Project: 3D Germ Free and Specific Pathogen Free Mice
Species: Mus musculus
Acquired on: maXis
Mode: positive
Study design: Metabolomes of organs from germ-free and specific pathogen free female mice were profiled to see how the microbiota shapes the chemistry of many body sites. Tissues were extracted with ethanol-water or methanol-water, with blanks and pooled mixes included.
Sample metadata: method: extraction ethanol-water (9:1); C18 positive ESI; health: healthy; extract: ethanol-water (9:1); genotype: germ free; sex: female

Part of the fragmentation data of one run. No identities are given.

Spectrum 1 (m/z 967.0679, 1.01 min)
M/Z, RA
166.0549, 0.11
268.1138, 0.11
452.9391, 0.12
587.7672, 0.12
604.6577, 0.11
613.9018, 0.11
647.0206, 0.12
727.0272, 0.11
769.6169, 0.10
798.7228, 0.10
818.2620, 0.12
868.4739, 0.10
922.0130, 1.00
923.0171, 0.35

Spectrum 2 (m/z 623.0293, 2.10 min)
M/Z, RA
142.9520, 0.57
336.0860, 0.41
353.9439, 0.54
356.9533, 0.47
357.8289, 0.38
403.9982, 0.48
413.9959, 0.39
463.4439, 0.45
475.9906, 0.46
492.7264, 0.41
540.0010, 1.00
541.0106, 0.38
588.7500, 0.43
623.0311, 0.77

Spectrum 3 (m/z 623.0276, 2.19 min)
M/Z, RA
291.1952, 0.85
328.9601, 0.71
343.9117, 0.74
352.9466, 0.89
360.2588, 0.65
389.0253, 1.00
392.6998, 0.81
410.8315, 0.87
500.9060, 0.89
504.7885, 0.68
507.8345, 0.78
540.1097, 0.75
540.6365, 0.65
540.9925, 0.67

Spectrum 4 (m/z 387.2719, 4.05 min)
M/Z, RA
93.0785, 0.11
131.0041, 0.11
161.0217, 0.09
165.0572, 0.13
166.0777, 0.10
172.0870, 0.11
178.1208, 0.20
179.1250, 0.10
205.1331, 1.00
206.1315, 0.10
213.9814, 0.11
240.0911, 0.10
252.9612, 0.10
308.1334, 0.12

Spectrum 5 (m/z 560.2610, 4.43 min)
M/Z, RA
128.0227, 0.11
131.9911, 0.11
159.1180, 0.11
202.0844, 0.13
217.0805, 0.10
224.1664, 0.12
227.1314, 0.11
239.2387, 0.14
245.1596, 0.10
267.0534, 0.11
291.0558, 0.12
305.8695, 0.10
375.3275, 0.10
560.2632, 1.00

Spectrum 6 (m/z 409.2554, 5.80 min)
M/Z, RA
51.9426, 0.16
112.9978, 0.15
113.0676, 0.17
133.0713, 0.20
145.0727, 0.15
154.0194, 0.15
157.1010, 0.14
184.0698, 0.20
186.9831, 0.17
205.1165, 0.16
268.0779, 0.14
295.1466, 0.15
321.1580, 0.15
409.2548, 1.00

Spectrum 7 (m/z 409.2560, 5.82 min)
M/Z, RA
65.9556, 0.09
107.0932, 0.13
158.1017, 0.10
195.1152, 0.10
195.9519, 0.10
227.1406, 0.09
236.1437, 0.10
267.0959, 0.11
269.1380, 0.11
331.1196, 0.11
337.2169, 0.10
349.9801, 0.10
361.1043, 0.09
409.2571, 1.00

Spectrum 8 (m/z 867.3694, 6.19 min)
M/Z, RA
122.0926, 0.04
184.0744, 0.05
249.1724, 0.04
270.2858, 0.04
301.1324, 0.04
359.2594, 0.03
360.8021, 0.04
437.1925, 0.10
439.1981, 0.07
453.1667, 1.00
454.1710, 0.34
455.1708, 0.10
456.1595, 0.04
457.3195, 0.04

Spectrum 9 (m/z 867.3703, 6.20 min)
M/Z, RA
104.1232, 0.05
183.1002, 0.05
184.0734, 0.07
184.0898, 0.04
199.0638, 0.04
413.2280, 0.04
437.1927, 0.12
453.1668, 1.00
453.2408, 0.05
454.1697, 0.22
455.1638, 0.14
457.2623, 0.06
467.7291, 0.05
654.2759, 0.04

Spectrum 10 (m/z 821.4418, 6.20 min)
M/Z, RA
119.0890, 0.08
147.0666, 0.08
184.0736, 0.13
277.1458, 0.08
328.2932, 0.07
360.0171, 0.08
363.2518, 0.09
407.2411, 0.19
415.2148, 0.15
437.1918, 1.00
438.1943, 0.36
453.1783, 0.13
454.1675, 0.11
751.9891, 0.08

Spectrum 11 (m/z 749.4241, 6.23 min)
M/Z, RA
104.1122, 0.20
140.9841, 0.11
176.0340, 0.13
184.0764, 0.16
259.0650, 0.11
307.0392, 0.11
320.1438, 0.18
345.1885, 0.12
357.2994, 0.12
391.2516, 0.12
407.2456, 0.19
413.2163, 0.12
437.1946, 1.00
438.1952, 0.23

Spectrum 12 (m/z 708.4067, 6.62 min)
M/Z, RA
86.1107, 0.05
137.0582, 0.04
174.0639, 0.05
184.0755, 1.00
185.0790, 0.07
305.0668, 0.04
336.2207, 0.05
355.1190, 0.04
391.2451, 0.16
392.2477, 0.14
434.5277, 0.04
496.3318, 0.05
520.3451, 0.05
708.4036, 0.16

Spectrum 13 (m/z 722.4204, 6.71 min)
M/Z, RA
144.1378, 0.06
151.1857, 0.06
184.0754, 1.00
185.0788, 0.15
313.2791, 0.09
314.2778, 0.06
321.1710, 0.09
322.1667, 0.07
391.2464, 0.14
391.2826, 0.08
392.2458, 0.09
415.2467, 0.06
478.3296, 0.06
722.4206, 0.07

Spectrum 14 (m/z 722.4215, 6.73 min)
M/Z, RA
124.9990, 0.08
171.1651, 0.07
179.0771, 0.08
184.0746, 1.00
185.0792, 0.09
207.0654, 0.06
239.1465, 0.06
361.2362, 0.07
391.2411, 0.27
392.2452, 0.09
409.2534, 0.07
413.2180, 0.09
510.1659, 0.07
722.4171, 0.16

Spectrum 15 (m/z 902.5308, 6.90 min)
M/Z, RA
122.0487, 0.08
177.1089, 0.08
184.0749, 1.00
313.2785, 0.13
339.2861, 0.08
389.2447, 0.08
447.2625, 0.08
496.3451, 0.08
496.3782, 0.08
638.0363, 0.08
884.5082, 0.09
886.5503, 0.08
900.5299, 0.13
902.5347, 0.12

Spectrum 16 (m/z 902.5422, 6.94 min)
M/Z, RA
104.1131, 0.07
125.0049, 0.07
184.0759, 1.00
186.1066, 0.08
316.1273, 0.07
496.3288, 0.14
513.3694, 0.09
544.3412, 0.09
868.5226, 0.10
883.5514, 0.08
884.5309, 0.19
887.5347, 0.07
900.5246, 0.07
902.5436, 0.32

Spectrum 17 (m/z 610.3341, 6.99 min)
M/Z, RA
104.1115, 0.25
110.1092, 0.17
125.0047, 0.31
157.0506, 0.22
184.0762, 1.00
239.2343, 0.18
313.2763, 0.20
335.2962, 0.17
340.2987, 0.19
341.3436, 0.19
467.2890, 0.20
469.3108, 0.81
470.3241, 0.18
485.2503, 0.28

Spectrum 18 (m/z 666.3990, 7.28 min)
M/Z, RA
103.9713, 0.15
163.0793, 0.17
184.0743, 1.00
185.0806, 0.18
312.2935, 0.13
313.2690, 0.22
317.2036, 0.22
347.2652, 0.13
349.2346, 0.32
350.2380, 0.19
365.1294, 0.20
373.2365, 0.14
475.3423, 0.74
523.3611, 0.20

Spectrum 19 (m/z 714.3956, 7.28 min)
M/Z, RA
95.0994, 0.19
184.0744, 1.00
185.0754, 0.20
339.2904, 0.26
341.3036, 0.34
356.0797, 0.23
376.1103, 0.19
393.2654, 0.19
394.2682, 0.24
397.2375, 0.24
531.4099, 0.19
575.4954, 0.19
655.3160, 0.27
714.4031, 0.39

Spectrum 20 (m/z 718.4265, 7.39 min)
M/Z, RA
104.1150, 0.09
149.1566, 0.05
184.0755, 1.00
185.0789, 0.13
222.0889, 0.08
313.3297, 0.05
341.3048, 0.08
374.2386, 0.06
397.2320, 0.08
415.1979, 0.06
575.5041, 0.06
576.5082, 0.05
577.5178, 0.06
718.4242, 0.09

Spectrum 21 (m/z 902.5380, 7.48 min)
M/Z, RA
104.1100, 0.08
173.0613, 0.04
184.0757, 1.00
185.0778, 0.07
487.2785, 0.04
524.3769, 0.05
546.3509, 0.21
547.3534, 0.07
591.3883, 0.04
867.5191, 0.04
884.5347, 0.07
885.5198, 0.04
900.5342, 0.09
902.5322, 0.12

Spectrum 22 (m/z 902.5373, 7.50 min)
M/Z, RA
124.9980, 0.05
184.0755, 1.00
185.0808, 0.10
546.3575, 0.10
547.3566, 0.05
648.4020, 0.04
685.4470, 0.05
865.4920, 0.04
882.5002, 0.04
884.5233, 0.08
885.5352, 0.05
886.5715, 0.05
900.5162, 0.14
902.5378, 0.10

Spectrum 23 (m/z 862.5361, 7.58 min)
M/Z, RA
184.0754, 1.00
185.0772, 0.09
194.1140, 0.06
225.1147, 0.07
313.2732, 0.15
314.2754, 0.09
341.3092, 0.08
397.2860, 0.06
496.3351, 0.06
738.5632, 0.06
826.5180, 0.06
859.5000, 0.07
860.5248, 0.09
862.5422, 0.18

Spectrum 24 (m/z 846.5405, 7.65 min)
M/Z, RA
86.1041, 0.06
104.1103, 0.08
123.0542, 0.05
184.0754, 1.00
185.0787, 0.14
313.2715, 0.10
314.2700, 0.05
341.3100, 0.05
687.4806, 0.05
707.4990, 0.05
826.5078, 0.05
828.5245, 0.07
844.5226, 0.11
846.5476, 0.23

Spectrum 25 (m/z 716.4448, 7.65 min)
M/Z, RA
165.2079, 0.07
172.0505, 0.07
184.0754, 1.00
184.1533, 0.09
305.1399, 0.08
340.1176, 0.07
341.2973, 0.07
347.2162, 0.08
439.3294, 0.10
440.3388, 0.07
449.3582, 0.07
455.3319, 0.09
568.2164, 0.07
716.4449, 0.20

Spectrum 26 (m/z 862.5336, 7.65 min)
M/Z, RA
104.1223, 0.05
184.0748, 1.00
185.0789, 0.07
186.0732, 0.07
313.2739, 0.11
411.1938, 0.07
466.2383, 0.05
478.3225, 0.07
478.3643, 0.07
496.3497, 0.08
642.6737, 0.05
723.4558, 0.05
859.5041, 0.06
860.5264, 0.14

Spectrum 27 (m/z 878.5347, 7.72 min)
M/Z, RA
104.1099, 0.08
184.0762, 1.00
185.0820, 0.08
222.0910, 0.05
232.1105, 0.05
341.2918, 0.05
496.3499, 0.08
594.3751, 0.07
610.3679, 0.06
650.3972, 0.05
662.3958, 0.05
689.6396, 0.05
733.4666, 0.06
876.5291, 0.11

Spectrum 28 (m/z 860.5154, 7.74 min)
M/Z, RA
104.1177, 0.06
125.0024, 0.07
184.0756, 1.00
185.0781, 0.12
275.1443, 0.07
313.2705, 0.17
437.3250, 0.06
675.6268, 0.08
686.3997, 0.06
701.4564, 0.06
716.4050, 0.08
844.5417, 0.06
858.4962, 0.07
860.5226, 0.08

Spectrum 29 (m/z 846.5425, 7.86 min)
M/Z, RA
86.1000, 0.05
184.0747, 1.00
185.0787, 0.09
228.7972, 0.05
307.0562, 0.04
313.2714, 0.06
319.8270, 0.04
339.2823, 0.05
397.2941, 0.04
744.4257, 0.06
828.5434, 0.05
843.5118, 0.06
844.5284, 0.12
846.5475, 0.13

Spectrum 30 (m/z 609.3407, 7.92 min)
M/Z, RA
46.0615, 0.05
81.0385, 0.04
86.1039, 0.04
143.0712, 0.04
184.0754, 0.88
185.0768, 0.04
199.1007, 0.04
208.1027, 0.04
264.1645, 0.05
341.3029, 0.06
401.0003, 0.04
467.3676, 0.10
607.3207, 0.04
609.3396, 1.00
